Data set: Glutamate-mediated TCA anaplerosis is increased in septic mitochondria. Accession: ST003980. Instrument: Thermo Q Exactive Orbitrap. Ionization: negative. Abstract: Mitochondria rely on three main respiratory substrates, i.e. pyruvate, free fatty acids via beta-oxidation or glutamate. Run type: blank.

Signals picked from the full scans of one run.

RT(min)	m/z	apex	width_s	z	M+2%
34.01	515.445	2.0e5	17	1	-
34.01	616.543	1.2e5	15	-	-
34.02	235.018	4.3e5	20	-	-
34.03	247.016	1.2e5	17	-	-
34.04	113.022	1.4e6	34	-	-
34.04	241.106	9.7e5	37	-	-
34.04	99.007	3.7e5	23	-	-
34.04	448.275	3.3e5	16	-	-
34.04	405.261	1.4e5	12	-	-
34.05	366.272	7.5e5	16	1	-
34.05	218.987	2.4e5	19	-	-
34.05	337.273	2.1e5	16	-	-
34.05	296.185	2.1e5	27	-	-
34.05	351.252	1.8e5	16	-	-
34.05	204.971	1.7e5	21	-	-
34.05	221.003	1.5e5	14	-	-
34.06	526.461	3.8e5	16	1	-
34.08	275.011	3.5e5	17	-	-
34.09	447.272	1.3e6	16	-	-
34.09	282.949	5.4e5	17	-	-
34.09	487.264	3.1e5	13	-	-
34.09	364.952	2.8e5	13	-	-
34.09	286.975	2.1e5	19	-	-
34.09	569.268	1.9e5	12	-	-
34.09	419.240	1.7e5	23	-	-
34.09	260.995	1.4e5	10	-	-
34.09	433.256	1.2e5	14	-	-
34.09	368.978	1.2e5	16	-	-
34.09	181.010	7.9e5	27	-	-
34.09	246.982	5.4e5	19	-	-
34.09	200.946	4.6e5	22	-	-
34.09	342.998	3.2e5	13	-	-
34.09	331.037	2.2e5	18	-	-
34.09	387.005	1.5e5	14	-	-
34.09	341.224	1.4e5	10	-	-
34.09	300.990	1.2e5	18	-	-
34.10	317.021	1.1e6	17	1	6
34.10	529.275	4.8e5	16	1	-
34.10	357.014	3.0e5	15	-	-
34.10	289.026	2.7e5	15	-	-
34.10	249.034	2.3e5	18	-	-
34.10	227.091	1.8e5	27	-	-
34.10	283.275	1.2e5	3	-	-
34.11	303.006	1.2e6	16	1	9
34.11	195.026	2.0e5	20	-	-
34.11	501.280	1.7e5	14	-	-
34.11	288.990	1.5e5	13	-	-
34.11	267.047	1.2e5	28	-	-
34.11	404.945	1.2e5	14	-	-
34.11	264.017	1.2e5	25	-	-
34.12	171.028	1.2e5	33	-	-
34.13	345.092	1.3e5	23	-	-
34.14	141.014	2.5e5	13	-	-
34.14	248.998	2.0e5	19	-	-
34.14	371.031	1.7e5	19	-	-
34.14	541.013	1.3e5	16	-	-
34.15	277.029	8.6e5	24	-	-
34.15	425.002	2.4e5	14	-	-
34.15	413.041	2.1e5	16	-	-
34.15	426.998	1.6e5	14	-	-
34.16	157.012	3.2e5	13	-	-
34.16	611.278	2.4e5	16	-	-
34.16	118.970	1.8e5	19	-	-
34.16	291.045	1.8e5	17	-	-
34.17	116.973	4.5e5	52	-	-
34.17	583.024	2.9e5	15	-	-
34.17	323.110	2.5e5	26	-	-
34.17	509.002	1.6e5	12	-	-
34.17	446.956	1.4e5	17	-	-
34.18	263.013	2.0e6	23	-	-
34.18	169.049	1.2e6	34	-	-
34.18	467.013	7.8e5	14	1	74
34.18	441.036	5.6e5	19	-	-
34.18	185.044	5.0e5	30	-	-
34.18	143.992	4.6e5	19	-	-
34.18	373.048	4.0e5	19	-	-
34.18	328.985	3.1e5	19	-	-
34.18	481.029	2.3e5	14	-	-
34.18	370.993	2.3e5	13	-	-
34.18	320.972	1.9e5	14	-	-
34.18	693.280	1.7e5	15	1	-
34.18	439.018	1.4e5	13	-	-
34.18	609.016	1.4e5	13	-	-
34.18	483.024	1.3e5	11	-	-
34.19	385.009	1.5e6	16	1	-
34.19	359.032	7.9e5	22	1	-
34.19	331.001	6.3e5	18	-	-
34.19	399.025	5.9e5	18	-	-
34.19	551.012	4.7e5	16	-	-
34.19	251.052	3.1e5	37	-	-
34.19	607.021	2.7e5	16	-	-
34.19	443.015	2.6e5	17	-	-
34.19	633.015	2.5e5	16	-	-
34.19	501.021	1.2e5	17	-	-
34.21	525.018	4.5e5	14	-	-
34.21	455.051	3.2e5	18	-	-
34.21	665.026	3.0e5	14	1	-
34.21	213.075	1.5e5	3	-	-
34.22	413.004	6.1e5	17	-	-
34.22	549.016	2.9e5	16	-	-
34.22	689.023	2.2e5	17	-	-
34.22	773.020	1.9e5	22	-	-
34.22	403.022	1.5e5	21	-	-
34.23	537.054	2.0e5	18	-	-
34.23	553.013	1.5e5	14	-	-
34.24	333.055	6.6e5	28	-	-
34.24	410.989	2.7e5	19	-	-
34.24	829.029	2.5e5	16	1	-
34.25	567.029	1.0e6	23	-	-
34.25	495.008	3.8e5	28	1	-
34.25	747.027	3.5e5	13	-	-
34.25	492.992	2.5e5	30	-	-
34.25	911.029	2.0e5	18	-	-
34.25	349.050	1.7e5	35	-	-
34.25	635.016	1.4e5	26	-	-
34.25	390.002	1.2e5	17	-	-
34.25	631.018	1.2e5	13	-	-
34.26	347.012	5.2e5	37	1	-
34.26	510.027	4.0e5	23	1	-
34.26	691.018	2.5e5	20	-	-
34.26	402.976	1.4e5	16	-	-
34.26	401.043	1.4e5	23	-	-
34.27	415.059	8.5e5	24	1	-
34.27	485.026	4.9e5	24	-	-
34.27	523.039	3.3e5	19	1	-
34.27	574.995	2.9e5	27	1	-
34.27	595.060	2.2e5	21	-	-
34.28	511.019	1.2e6	31	-	-
34.28	593.022	1.0e6	30	-	-
34.28	224.024	6.4e5	31	-	-
34.28	656.997	2.5e5	27	-	-
34.28	577.011	2.3e5	23	-	-
34.28	405.113	2.0e5	28	-	-
34.28	374.015	2.0e5	37	-	-
34.28	487.116	1.7e5	22	-	-
34.28	855.021	1.7e5	20	-	-
34.29	649.031	1.0e6	20	-	-
34.29	497.062	7.2e5	21	1	-
34.29	513.057	1.9e5	30	-	-
34.29	821.000	1.5e5	25	-	-
34.29	841.064	1.2e5	14	-	-
34.30	509.023	2.6e6	23	-	-
34.30	444.986	2.4e5	27	-	-
34.30	431.054	2.0e5	32	-	-
34.30	937.021	1.9e5	14	1	-
34.30	605.042	1.9e5	14	-	-
34.30	568.032	1.9e5	20	1	-
34.31	591.026	1.6e6	20	1	-
34.31	579.065	5.9e5	19	-	-
34.31	717.017	2.2e5	17	-	-
34.31	759.063	1.6e5	16	-	-
34.31	674.031	1.3e5	16	-	-
34.31	881.018	1.2e5	21	1	-
34.32	387.014	1.5e5	16	-	-
34.32	993.029	1.5e5	9	-	-
34.32	799.017	1.5e5	20	-	-
34.32	620.024	1.3e5	23	-	-
34.33	305.015	1.3e5	12	-	-
34.33	903.001	1.3e5	17	-	-
34.33	846.037	1.3e5	12	-	-
34.34	731.033	1.1e6	19	1	-
34.34	537.018	1.0e6	28	1	-
34.34	813.034	9.1e5	17	1	-
34.34	977.035	4.3e5	14	-	-
34.34	1003.027	1.9e5	14	-	-
34.34	702.026	1.4e5	23	-	-
34.34	305.016	1.2e5	20	-	-
34.35	455.015	1.2e6	35	1	-
34.35	879.040	1.2e6	15	1	8
34.35	675.024	9.4e5	26	1	-
34.35	961.041	8.4e5	15	1	10
34.35	619.021	7.8e5	24	-	-
34.35	673.028	7.0e5	20	-	-
34.35	895.035	6.3e5	16	1	-
34.35	661.067	4.5e5	18	1	-
34.35	743.069	3.4e5	14	-	-
34.35	755.030	2.9e5	16	-	-
34.35	70.340	2.4e5	16	-	-
34.35	825.070	2.2e5	17	-	-
34.35	650.034	2.1e5	20	-	-
34.35	677.062	2.0e5	20	-	-
34.35	799.044	1.7e5	11	-	-
34.35	79.452	1.7e5	14	-	-
34.35	907.071	1.6e5	12	-	-
34.35	659.013	1.4e5	20	-	-
34.35	920.040	1.4e5	6	-	-
34.35	887.037	1.2e5	5	-	-
34.35	805.037	1.2e5	8	-	-
34.36	797.039	2.1e6	16	-	-
34.36	839.027	4.3e5	20	-	-
34.36	921.027	3.3e5	16	-	-
34.36	783.024	2.8e5	22	-	-
34.36	928.038	1.6e5	9	-	-
34.36	70.339	1.2e5	16	-	-
34.36	837.030	1.2e5	18	-	-
34.37	978.040	1.3e5	11	-	-
34.37	838.040	1.2e5	14	-	-
34.37	1043.041	3.3e5	13	-	-
34.37	512.022	1.6e5	32	-	-
34.37	225.025	1.5e5	27	-	-
